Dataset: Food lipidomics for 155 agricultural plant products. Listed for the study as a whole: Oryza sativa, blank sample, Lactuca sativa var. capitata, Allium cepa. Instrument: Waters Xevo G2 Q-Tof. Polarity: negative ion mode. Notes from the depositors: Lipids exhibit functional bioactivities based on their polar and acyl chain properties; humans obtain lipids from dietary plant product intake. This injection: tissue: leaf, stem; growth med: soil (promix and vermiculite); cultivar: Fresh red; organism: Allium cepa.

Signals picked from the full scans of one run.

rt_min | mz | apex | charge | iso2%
2.87 | 116.9285 | 2.0e2 | - | -
2.87 | 997.5840 | 7.8e2 | - | -
2.87 | 162.8419 | 3.4e2 | - | -
2.87 | 122.0354 | 2.3e2 | - | -
2.88 | 374.1271 | 3.8e2 | - | -
2.88 | 696.4839 | 3.4e2 | - | -
2.89 | 997.5672 | 5.4e2 | 1 | -
2.89 | 219.9504 | 2.6e2 | - | -
2.90 | 697.4672 | 5.5e2 | - | -
2.90 | 197.8101 | 8.4e2 | - | -
2.90 | 760.5012 | 3.6e2 | - | -
2.90 | 850.5409 | 2.7e2 | - | -
2.90 | 673.4680 | 2.3e2 | - | -
2.91 | 832.5029 | 2.6e2 | - | -
2.91 | 790.5219 | 4.2e2 | - | -
2.91 | 144.8828 | 3.2e2 | - | -
2.91 | 823.4838 | 2.2e2 | - | -
2.91 | 691.4508 | 2.0e2 | - | -
2.92 | 887.4863 | 4.6e2 | - | -
2.92 | 693.4462 | 2.6e2 | - | -
2.92 | 148.0530 | 2.1e2 | - | -
2.92 | 758.4648 | 2.9e2 | - | -
2.92 | 849.5020 | 4.2e2 | - | -
2.92 | 320.7241 | 2.4e2 | - | -
2.93 | 805.5172 | 8.3e2 | - | -
2.93 | 997.5834 | 6.0e2 | - | -
2.93 | 162.8387 | 2.7e2 | - | -
2.93 | 966.4979 | 2.0e2 | - | -
2.93 | 102.9330 | 2.7e2 | - | -
2.94 | 903.4707 | 5.2e2 | - | -
2.94 | 849.4846 | 3.4e2 | - | -
2.94 | 843.4738 | 3.4e2 | - | -
2.94 | 144.8744 | 2.8e2 | - | -
2.94 | 691.4377 | 2.0e2 | - | -
2.94 | 132.8717 | 3.4e2 | - | -
2.94 | 806.5197 | 3.2e2 | - | -
2.94 | 812.5158 | 3.0e2 | - | -
2.95 | 109.0402 | 6.9e2 | - | -
2.95 | 841.4850 | 6.2e2 | - | -
2.95 | 905.4723 | 2.5e2 | - | -
2.95 | 948.5012 | 4.8e2 | - | -
2.95 | 791.5150 | 3.9e2 | - | -
2.96 | 950.5157 | 5.6e2 | - | -
2.96 | 947.4827 | 4.5e2 | - | -
2.96 | 514.3083 | 2.6e2 | - | -
2.97 | 887.4908 | 8.6e2 | - | -
2.97 | 889.5107 | 3.4e2 | - | -
2.97 | 949.5007 | 8.2e2 | - | -
2.97 | 605.4057 | 5.0e2 | - | -
2.97 | 672.4643 | 3.3e2 | - | -
2.97 | 255.8211 | 3.3e2 | - | -
2.97 | 219.9494 | 2.9e2 | - | -
2.97 | 830.4996 | 2.4e2 | - | -
2.98 | 693.4592 | 3.3e2 | - | -
2.98 | 832.5144 | 2.7e2 | - | -
2.98 | 903.5029 | 2.6e2 | - | -
2.98 | 885.4729 | 5.0e2 | - | -
2.98 | 874.5368 | 4.4e2 | - | -
2.98 | 669.4456 | 5.8e2 | - | -
2.98 | 159.9756 | 3.7e2 | - | -
2.99 | 281.2500 | 7.4e2 | - | -
2.99 | 144.9252 | 3.4e2 | - | -
3.00 | 828.4820 | 3.7e2 | - | -
3.00 | 199.8096 | 5.3e2 | - | -
3.01 | 669.4571 | 4.7e2 | 1 | -
3.01 | 101.9325 | 3.3e2 | - | -
3.01 | 645.4105 | 2.4e2 | - | -
3.01 | 672.4734 | 2.4e2 | - | -
3.01 | 263.8876 | 2.2e2 | - | -
3.01 | 320.7161 | 3.5e2 | - | -
3.03 | 825.4982 | 6.2e2 | - | -
3.03 | 322.7098 | 4.5e2 | - | -
3.03 | 693.4447 | 2.7e2 | - | -
3.03 | 694.4683 | 2.6e2 | - | -
3.03 | 759.4852 | 7.2e2 | - | -
3.03 | 199.8052 | 5.6e2 | - | -
3.03 | 255.8251 | 4.5e2 | - | -
3.03 | 144.8830 | 4.0e2 | - | -
3.03 | 123.0578 | 2.9e2 | - | -
3.04 | 691.4440 | 3.3e2 | - | -
3.04 | 257.8212 | 4.8e2 | - | -
3.04 | 825.4819 | 3.2e2 | - | -
3.04 | 947.4857 | 2.4e2 | - | -
3.04 | 824.4815 | 2.1e2 | - | -
3.04 | 645.4241 | 2.0e2 | - | -
3.04 | 832.5301 | 4.1e2 | - | -
3.05 | 225.8025 | 4.0e2 | - | -
3.05 | 112.9996 | 2.6e2 | - | -
3.05 | 162.8365 | 2.1e2 | - | -
3.05 | 106.0415 | 2.0e2 | - | -
3.06 | 824.4677 | 7.3e2 | - | -
3.06 | 691.4568 | 2.3e2 | - | -
3.06 | 669.4599 | 5.3e2 | 1 | -
3.06 | 728.4490 | 4.0e2 | - | -
3.06 | 160.8418 | 3.0e2 | - | -
3.06 | 859.5437 | 2.4e2 | - | -
3.07 | 142.8840 | 2.4e2 | - | -
3.07 | 671.4635 | 7.6e2 | - | -
3.08 | 199.8050 | 4.3e2 | - | -
3.08 | 744.4902 | 2.9e2 | - | -
3.08 | 789.5092 | 2.5e2 | - | -
3.08 | 858.5624 | 6.4e2 | - | -
3.08 | 672.4872 | 2.3e2 | - | -
3.09 | 832.5349 | 3.0e2 | - | -
3.09 | 124.0511 | 1.9e2 | - | -
3.10 | 669.4523 | 6.6e2 | - | -
3.10 | 261.8923 | 3.2e2 | - | -
3.10 | 824.5439 | 4.0e2 | - | -
3.10 | 811.4727 | 3.3e2 | - | -
3.10 | 832.5185 | 3.1e2 | - | -
3.10 | 735.4722 | 3.0e2 | - | -
3.10 | 123.0561 | 2.4e2 | - | -
3.11 | 827.4960 | 6.8e2 | - | -
3.11 | 199.8101 | 4.3e2 | - | -
3.11 | 696.4688 | 3.1e2 | - | -
3.11 | 734.4875 | 4.9e2 | - | -
3.11 | 255.8248 | 4.8e2 | - | -
3.11 | 672.4725 | 3.9e2 | - | -
3.11 | 816.5356 | 2.5e2 | - | -
3.12 | 825.5074 | 7.7e2 | - | -
3.12 | 887.4891 | 4.8e2 | - | -
3.12 | 758.4980 | 4.0e2 | - | -
3.12 | 828.5170 | 3.2e2 | - | -
3.12 | 842.5540 | 2.8e2 | - | -
3.12 | 219.8511 | 8.2e2 | - | -
3.12 | 852.5109 | 4.2e2 | - | -
3.12 | 585.3884 | 3.2e2 | - | -
3.12 | 838.5520 | 2.6e2 | - | -
3.12 | 859.5484 | 2.3e2 | - | -
3.13 | 788.5089 | 8.5e2 | 1 | -
3.13 | 583.3779 | 8.4e2 | 1 | 43
3.15 | 136.0520 | 4.4e2 | - | -
3.16 | 180.8378 | 8.0e2 | - | -
3.16 | 741.4164 | 3.7e2 | - | -
3.16 | 822.5325 | 2.7e2 | - | -
3.16 | 843.5493 | 2.1e2 | - | -
3.17 | 633.4340 | 6.8e2 | - | -
3.17 | 137.0093 | 2.2e2 | - | -
3.20 | 964.3511 | 6.3e2 | - | -
3.20 | 160.8416 | 3.3e2 | - | -
3.21 | 320.7188 | 4.1e2 | - | -
3.21 | 681.4139 | 3.0e2 | - | -
3.23 | 101.9355 | 2.5e2 | - | -
3.23 | 485.2892 | 2.1e2 | - | -
3.23 | 818.5535 | 5.1e2 | - | -
3.23 | 854.4829 | 4.4e2 | - | -
3.23 | 786.5258 | 4.0e2 | - | -
3.23 | 940.4182 | 2.7e2 | - | -
3.24 | 669.4433 | 3.8e2 | - | -
3.24 | 697.4794 | 3.8e2 | - | -
3.25 | 825.4846 | 4.9e2 | 1 | -
3.25 | 598.3959 | 2.5e2 | - | -
3.26 | 597.4012 | 8.0e2 | - | -
3.26 | 834.5589 | 4.5e2 | - | -
3.26 | 144.8806 | 2.5e2 | - | -
3.27 | 106.0427 | 3.8e2 | - | -
3.28 | 877.5331 | 2.7e2 | - | -
3.28 | 174.9584 | 2.0e2 | - | -
3.28 | 772.5086 | 5.1e2 | - | -
3.28 | 597.3914 | 4.3e2 | - | -
3.28 | 834.4622 | 2.2e2 | - | -
3.29 | 320.7215 | 4.2e2 | - | -
3.29 | 115.9214 | 3.4e2 | - | -
3.29 | 670.4660 | 3.0e2 | - | -
3.29 | 219.9504 | 2.3e2 | - | -
3.30 | 693.4472 | 3.9e2 | - | -
3.30 | 609.3902 | 2.7e2 | - | -
3.30 | 162.8407 | 3.6e2 | - | -
3.31 | 730.5091 | 3.0e2 | - | -
3.31 | 667.4136 | 3.0e2 | - | -
3.32 | 818.5606 | 3.2e2 | - | -
3.32 | 137.0072 | 2.3e2 | - | -
3.32 | 136.0568 | 2.2e2 | - | -
3.32 | 691.4475 | 5.2e2 | - | -
3.32 | 696.4737 | 3.1e2 | - | -
3.33 | 384.2032 | 3.0e2 | - | -
3.33 | 804.4991 | 2.5e2 | - | -
3.33 | 1013.5591 | 7.2e2 | - | -
3.33 | 662.4771 | 4.7e2 | - | -
3.33 | 142.8845 | 3.3e2 | - | -
3.33 | 928.5224 | 2.3e2 | - | -
3.33 | 671.4726 | 7.0e2 | - | -
3.33 | 221.8414 | 5.8e2 | - | -
3.33 | 381.3384 | 3.6e2 | - | -
3.34 | 412.1915 | 3.9e2 | - | -
3.34 | 159.9784 | 3.8e2 | - | -
3.34 | 672.4674 | 3.1e2 | - | -
3.34 | 318.7238 | 2.1e2 | - | -
3.34 | 863.4391 | 5.4e2 | - | -
3.34 | 837.5506 | 2.6e2 | - | -
3.35 | 195.8103 | 8.4e2 | - | -
3.35 | 1014.5567 | 6.8e2 | - | -
3.36 | 843.4934 | 5.9e2 | - | -
3.36 | 669.4489 | 5.9e2 | - | -
3.36 | 838.5555 | 3.9e2 | - | -
3.38 | 937.4701 | 8.5e2 | 1 | -
3.38 | 969.4468 | 2.3e2 | - | -
3.39 | 614.4066 | 7.8e2 | - | -
3.39 | 199.8055 | 6.9e2 | - | -
3.39 | 158.9751 | 6.3e2 | - | -
3.39 | 635.4502 | 5.2e2 | - | -
3.39 | 159.9738 | 4.2e2 | - | -
3.41 | 957.5443 | 3.4e2 | 1 | -
3.41 | 639.4283 | 3.0e2 | - | -
3.43 | 742.4730 | 4.2e2 | - | -
3.43 | 980.5739 | 3.8e2 | - | -
3.43 | 638.4303 | 3.7e2 | - | -
3.43 | 727.4544 | 3.7e2 | - | -
3.43 | 805.4882 | 3.5e2 | - | -
3.43 | 857.5299 | 2.6e2 | - | -
3.43 | 127.0504 | 2.5e2 | - | -
3.43 | 148.0506 | 2.4e2 | - | -
3.43 | 320.7228 | 2.3e2 | - | -
3.43 | 806.5018 | 2.2e2 | - | -
3.45 | 144.8797 | 7.9e2 | - | -
3.45 | 219.8453 | 7.0e2 | - | -
3.45 | 671.4643 | 5.9e2 | - | -
3.46 | 730.5028 | 6.5e2 | - | -
3.47 | 801.5499 | 5.4e2 | - | -
3.48 | 1555.0239 | 7.1e2 | 1 | -
3.48 | 973.5480 | 5.8e2 | - | -
3.48 | 182.8393 | 2.9e2 | - | -
3.58 | 1585.9809 | 6.5e2 | - | -
3.58 | 124.0506 | 3.2e2 | - | -
3.62 | 845.5010 | 5.4e2 | - | -
3.62 | 912.5746 | 4.4e2 | - | -
3.64 | 1521.0093 | 8.1e2 | - | -
3.66 | 890.5291 | 6.6e2 | - | -
3.66 | 669.4471 | 5.2e2 | - | -
3.66 | 772.5117 | 4.6e2 | - | -
3.66 | 838.4205 | 4.2e2 | - | -
3.66 | 740.5213 | 3.5e2 | - | -
3.66 | 142.8840 | 3.2e2 | - | -
3.66 | 867.4710 | 2.9e2 | - | -
3.66 | 779.4870 | 2.2e2 | - | -
3.69 | 672.4764 | 2.2e2 | - | -
3.72 | 1519.0046 | 6.7e2 | - | -
3.72 | 846.5359 | 4.0e2 | - | -
3.72 | 695.4729 | 3.2e2 | - | -
3.75 | 847.5259 | 4.4e2 | - | -
3.78 | 748.5134 | 8.1e2 | - | -
3.78 | 778.5549 | 2.1e2 | - | -
3.85 | 845.4379 | 6.4e2 | - | -
3.85 | 797.5476 | 2.5e2 | - | -
3.85 | 320.7250 | 2.1e2 | - | -
3.89 | 1003.6103 | 7.6e2 | - | -
3.89 | 714.5535 | 5.3e2 | - | -
3.92 | 1443.0413 | 2.4e2 | - | -
3.95 | 814.5620 | 8.1e2 | - | -
3.95 | 1490.0229 | 7.7e2 | - | -
3.98 | 813.5125 | 7.7e2 | - | -
3.98 | 1013.6236 | 2.9e2 | - | -
4.01 | 1436.0241 | 6.8e2 | - | -
4.01 | 1522.0743 | 5.6e2 | - | -
4.01 | 733.5094 | 4.4e2 | - | -
4.01 | 109.0372 | 4.0e2 | - | -
4.01 | 916.5518 | 2.6e2 | - | -
4.05 | 833.5172 | 2.4e2 | - | -
4.08 | 979.5959 | 5.9e2 | - | -
4.11 | 776.5474 | 6.2e2 | - | -
4.11 | 180.8433 | 5.8e2 | - | -
4.11 | 735.5029 | 5.4e2 | - | -
4.11 | 659.4703 | 5.4e2 | - | -
4.13 | 817.5734 | 6.8e2 | - | -
4.13 | 790.5162 | 5.7e2 | - | -
4.15 | 911.5244 | 7.1e2 | - | -
4.15 | 788.5114 | 5.9e2 | - | -
4.19 | 803.7263 | 4.6e2 | - | -
4.19 | 1501.0560 | 3.3e2 | - | -
4.19 | 950.4944 | 2.8e2 | - | -
4.22 | 862.5660 | 2.2e2 | - | -
4.26 | 782.4987 | 2.6e2 | - | -
4.28 | 917.5409 | 5.0e2 | - | -
4.28 | 1586.1296 | 4.7e2 | - | -
4.28 | 991.5493 | 3.3e2 | - | -
4.28 | 137.0070 | 2.9e2 | - | -
4.28 | 843.5627 | 2.8e2 | - | -
4.30 | 819.5388 | 7.6e2 | - | -
4.30 | 842.5835 | 5.2e2 | - | -
4.30 | 870.5451 | 5.0e2 | - | -
4.32 | 158.9748 | 7.4e2 | - | -
4.34 | 100.9333 | 6.5e2 | - | -
4.34 | 793.5259 | 3.4e2 | - | -
4.34 | 485.2854 | 2.9e2 | - | -
4.34 | 1014.5458 | 2.5e2 | - | -
4.36 | 778.5619 | 7.4e2 | - | -
4.36 | 813.5660 | 3.6e2 | - | -
4.36 | 1470.0836 | 2.5e2 | - | -
4.37 | 782.5358 | 6.6e2 | - | -
4.37 | 913.5364 | 6.5e2 | - | -
4.43 | 990.6456 | 4.9e2 | - | -
4.43 | 144.8814 | 4.2e2 | - | -
4.44 | 320.7149 | 3.4e2 | - | -
4.44 | 988.5457 | 3.4e2 | - | -
4.44 | 999.5183 | 3.3e2 | - | -
4.46 | 1020.5124 | 8.0e2 | - | -
4.46 | 195.8082 | 7.1e2 | - | -
4.46 | 995.5150 | 7.0e2 | - | -
4.46 | 983.5078 | 5.4e2 | - | -
4.46 | 199.8060 | 3.8e2 | - | -
4.48 | 1086.3753 | 5.4e2 | - | -
4.48 | 1094.3844 | 4.3e2 | - | -
4.48 | 1093.3821 | 3.7e2 | - | -
4.48 | 1015.5410 | 2.8e2 | - | -
4.48 | 987.5215 | 2.6e2 | - | -
4.50 | 971.5245 | 7.2e2 | - | -
4.50 | 1063.4825 | 5.5e2 | - | -
4.50 | 1017.5403 | 5.2e2 | - | -
4.50 | 975.5355 | 4.6e2 | - | -
4.50 | 1013.5492 | 4.5e2 | - | -
4.50 | 1038.6019 | 3.9e2 | - | -
4.50 | 1033.5394 | 2.9e2 | - | -
4.50 | 982.5297 | 2.4e2 | - | -
4.51 | 1019.5185 | 7.8e2 | - | -
4.51 | 515.4679 | 4.2e2 | - | -
4.51 | 900.6439 | 2.6e2 | - | -
4.51 | 182.8381 | 2.2e2 | - | -
4.53 | 760.5791 | 6.7e2 | - | -
4.53 | 322.7152 | 3.1e2 | - | -
4.54 | 632.5024 | 8.7e2 | - | -
4.54 | 587.5038 | 6.9e2 | - | -
4.54 | 940.5628 | 5.2e2 | - | -
4.54 | 739.5270 | 4.9e2 | - | -
4.56 | 854.5936 | 5.8e2 | - | -
4.56 | 644.5307 | 5.5e2 | - | -
4.56 | 603.5003 | 5.0e2 | - | -
4.56 | 819.5479 | 4.0e2 | - | -
4.56 | 872.5796 | 2.5e2 | - | -
4.58 | 1015.6699 | 7.0e2 | 1 | -
4.58 | 715.5113 | 3.0e2 | - | -
4.59 | 851.5891 | 6.9e2 | - | -
4.59 | 822.5627 | 4.0e2 | - | -
4.59 | 1486.0900 | 3.7e2 | - | -
4.59 | 898.5820 | 3.5e2 | - | -
4.59 | 106.0402 | 2.3e2 | - | -
4.61 | 882.5555 | 7.0e2 | - | -
4.61 | 868.6132 | 3.7e2 | - | -
4.61 | 841.5034 | 3.2e2 | - | -
4.62 | 715.5205 | 3.3e2 | - | -
4.62 | 869.6160 | 3.3e2 | - | -
4.62 | 975.5669 | 2.8e2 | - | -
4.62 | 1022.6820 | 2.6e2 | - | -
4.62 | 1529.1450 | 2.5e2 | 1 | -
4.64 | 771.5822 | 4.8e2 | - | -
4.64 | 792.5332 | 3.3e2 | - | -
4.64 | 824.5514 | 3.1e2 | - | -
4.65 | 1006.6481 | 5.9e2 | - | -
4.65 | 142.8821 | 4.0e2 | - | -
4.65 | 791.5389 | 4.0e2 | - | -
4.65 | 848.5961 | 3.9e2 | - | -
4.65 | 670.4566 | 2.4e2 | - | -
4.66 | 883.5608 | 5.1e2 | - | -
4.66 | 793.5597 | 3.9e2 | - | -
4.66 | 821.5642 | 3.8e2 | - | -
4.66 | 840.5817 | 3.0e2 | - | -
4.66 | 945.5869 | 2.9e2 | - | -
4.67 | 598.5184 | 8.4e2 | - | -
4.67 | 765.6186 | 6.1e2 | - | -
4.67 | 571.5006 | 5.5e2 | - | -
4.67 | 672.4817 | 2.8e2 | - | -
4.68 | 1005.6263 | 4.2e2 | - | -
4.68 | 840.5917 | 3.1e2 | - | -
4.68 | 848.5795 | 3.0e2 | - | -
4.68 | 995.5349 | 1.9e2 | - | -
4.71 | 833.6025 | 6.8e2 | - | -
4.71 | 1020.5161 | 5.1e2 | - | -
4.71 | 842.6047 | 3.5e2 | - | -
4.71 | 811.6284 | 3.4e2 | - | -
4.71 | 981.5348 | 3.2e2 | - | -
4.71 | 112.0402 | 2.3e2 | - | -
4.72 | 965.5279 | 7.5e2 | - | -
4.72 | 197.8070 | 6.3e2 | - | -
4.72 | 942.4910 | 5.6e2 | - | -
4.72 | 1002.5493 | 3.9e2 | - | -
4.72 | 322.7148 | 3.0e2 | - | -
4.72 | 816.5773 | 2.6e2 | - | -
4.72 | 1560.1962 | 2.0e2 | - | -
4.74 | 942.5054 | 7.6e2 | - | -
4.74 | 1003.4806 | 5.4e2 | - | -
4.74 | 146.8766 | 4.0e2 | - | -
4.74 | 219.8440 | 3.2e2 | - | -
4.74 | 843.5753 | 2.6e2 | - | -
4.75 | 195.8112 | 5.4e2 | - | -
4.75 | 876.5426 | 3.0e2 | - | -
4.75 | 973.5483 | 2.8e2 | - | -
4.75 | 693.4451 | 2.2e2 | - | -
4.76 | 199.8070 | 3.0e2 | - | -
4.76 | 101.9340 | 2.8e2 | - | -
4.78 | 817.5652 | 7.6e2 | - | -
4.78 | 829.5802 | 7.6e2 | - | -
4.78 | 109.0391 | 6.2e2 | - | -
4.78 | 955.5052 | 6.1e2 | - | -
4.78 | 501.3925 | 5.4e2 | - | -
4.78 | 944.5756 | 2.8e2 | - | -
4.79 | 794.5692 | 4.7e2 | - | -
4.79 | 814.5567 | 4.2e2 | - | -
4.79 | 500.4466 | 3.6e2 | - | -
4.79 | 806.5801 | 3.0e2 | - | -
4.79 | 1591.2492 | 2.9e2 | - | -
4.79 | 942.5643 | 2.8e2 | - | -
